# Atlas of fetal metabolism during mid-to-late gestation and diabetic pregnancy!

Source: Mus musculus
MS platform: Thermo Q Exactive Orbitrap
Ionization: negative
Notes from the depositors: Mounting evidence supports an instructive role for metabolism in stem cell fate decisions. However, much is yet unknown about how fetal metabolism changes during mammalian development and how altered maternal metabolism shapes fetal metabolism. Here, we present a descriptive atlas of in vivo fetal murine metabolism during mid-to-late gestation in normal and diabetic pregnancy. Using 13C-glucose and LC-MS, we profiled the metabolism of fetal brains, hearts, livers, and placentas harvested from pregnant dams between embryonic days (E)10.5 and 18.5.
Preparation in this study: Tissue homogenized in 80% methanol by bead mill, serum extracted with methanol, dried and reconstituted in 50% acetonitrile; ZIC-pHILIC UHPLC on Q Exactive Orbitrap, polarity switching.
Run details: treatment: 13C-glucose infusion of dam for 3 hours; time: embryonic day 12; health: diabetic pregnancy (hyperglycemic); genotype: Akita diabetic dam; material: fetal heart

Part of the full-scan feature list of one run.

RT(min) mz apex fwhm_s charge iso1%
0.32 225.0760 7.7e3 27 - -
0.42 505.0866 9.2e3 57 - -
0.48 167.1176 9.4e3 58 - -
0.48 87.0185 7.0e3 30 - -
0.54 231.0202 7.4e3 61 - -
0.59 182.9912 9.2e4 44 - -
0.59 166.0308 3.7e4 20 - -
0.59 184.9888 3.0e4 37 - -
0.65 166.0469 3.1e4 20 - -
0.65 290.0157 1.1e4 57 - -
0.65 184.0969 8.6e3 33 - -
0.71 182.9992 2.1e4 20 - -
0.71 412.9850 8.0e3 27 - -
0.71 229.0708 7.3e3 27 - -
0.76 182.8959 4.3e4 20 - -
0.82 408.1682 7.6e3 51 - -
0.87 166.0292 4.1e4 37 - -
0.87 213.1484 7.1e3 34 - -
0.93 106.0396 5.0e4 14 - -
0.93 83.0236 1.6e4 34 - -
0.93 240.0215 8.3e3 48 - -
0.93 95.0236 7.7e3 64 - -
0.93 72.9916 7.7e3 34 - -
0.93 186.9323 7.6e3 24 - -
0.93 180.9569 7.0e3 47 - -
0.93 139.0750 6.9e3 37 - -
0.99 610.2095 9.8e3 31 - -
0.99 180.1019 6.9e3 20 - -
1.05 166.0242 1.6e4 37 - -
1.05 105.0179 7.8e3 34 - -
1.05 224.9295 7.7e3 54 - -
1.10 332.0640 8.6e3 57 - -
1.10 215.0550 7.1e3 24 - -
1.16 166.0752 3.7e4 17 - -
1.22 166.0471 3.2e4 20 - -
1.22 156.0110 7.9e3 37 - -
1.22 120.9950 6.8e3 20 - -
1.42 772.5253 1.5e5 17 - -
1.51 79.9553 1.8e5 22 - -
1.51 77.4767 1.4e5 14 - -
1.56 308.2587 2.0e5 22 - -
1.56 375.3107 1.5e5 25 - -
1.56 91.0205 1.4e5 20 - -
1.60 251.2006 1.9e5 14 - -
1.60 252.2325 1.8e5 17 - -
1.60 814.5209 1.7e5 16 - -
1.65 287.1852 1.9e5 11 - -
1.65 503.2265 1.7e5 14 - -
1.70 346.2145 1.9e5 17 - -
1.70 428.1697 1.9e5 17 - -
1.74 350.2454 1.8e5 11 - -
1.74 201.1233 1.7e5 26 - -
1.74 115.0020 1.4e5 53 - -
1.79 239.1392 1.7e5 180 - -
1.79 263.1279 1.7e5 20 - -
1.79 225.1122 1.5e5 20 - -
1.79 198.1487 1.4e5 20 - -
1.79 240.1598 1.1e5 11 - -
1.84 224.1282 1.5e5 14 - -
1.84 292.1219 1.5e5 9 - -
1.84 150.9469 1.2e5 11 - -
1.84 822.5744 1.2e5 23 - -
1.89 136.0389 1.9e5 11 - -
1.89 344.2430 1.8e5 14 - -
1.89 241.1071 1.2e5 14 - -
1.89 311.1492 1.1e5 17 - -
1.89 153.0907 1.1e5 11 - -
1.89 271.1544 9.4e4 17 - -
1.94 149.0593 1.9e5 11 - -
1.94 257.1384 1.8e5 23 - -
1.94 175.0963 1.5e5 9 - -
1.94 211.0965 1.4e5 11 - -
1.94 240.1231 1.3e5 11 - -
1.94 239.0915 1.3e5 17 - -
1.94 238.1267 1.3e5 79 - -
1.94 227.0916 1.1e5 14 - -
1.98 217.1070 2.0e5 11 - -
1.98 201.0756 1.9e5 15 - -
1.98 243.1229 1.7e5 17 - -
1.98 226.1075 1.5e5 11 - -
1.98 197.0807 1.5e5 8 - -
1.98 261.1337 1.5e5 14 - -
1.98 215.0913 1.5e5 14 - -
1.98 213.0759 1.5e5 14 - -
1.98 245.1383 1.2e5 14 - -
1.98 229.1073 1.0e5 8 - -
2.08 172.9900 1.7e5 12 - -
2.08 188.0916 1.5e5 46 - -
2.08 144.0440 1.4e5 18 - -
2.08 171.0108 1.4e5 15 - -
2.08 231.1340 6.2e4 49 - -
2.08 130.0858 4.2e4 22 - -
2.13 214.9870 1.4e5 19 - -
2.13 161.1168 5.8e4 27 - -
2.18 206.0212 1.4e5 25 - -
2.18 242.0063 1.2e5 15 - -
2.18 204.0323 9.3e4 40 - -
2.18 103.0750 7.4e4 31 - -
2.18 189.0293 5.3e4 43 - -
2.18 74.9893 4.6e4 19 - -
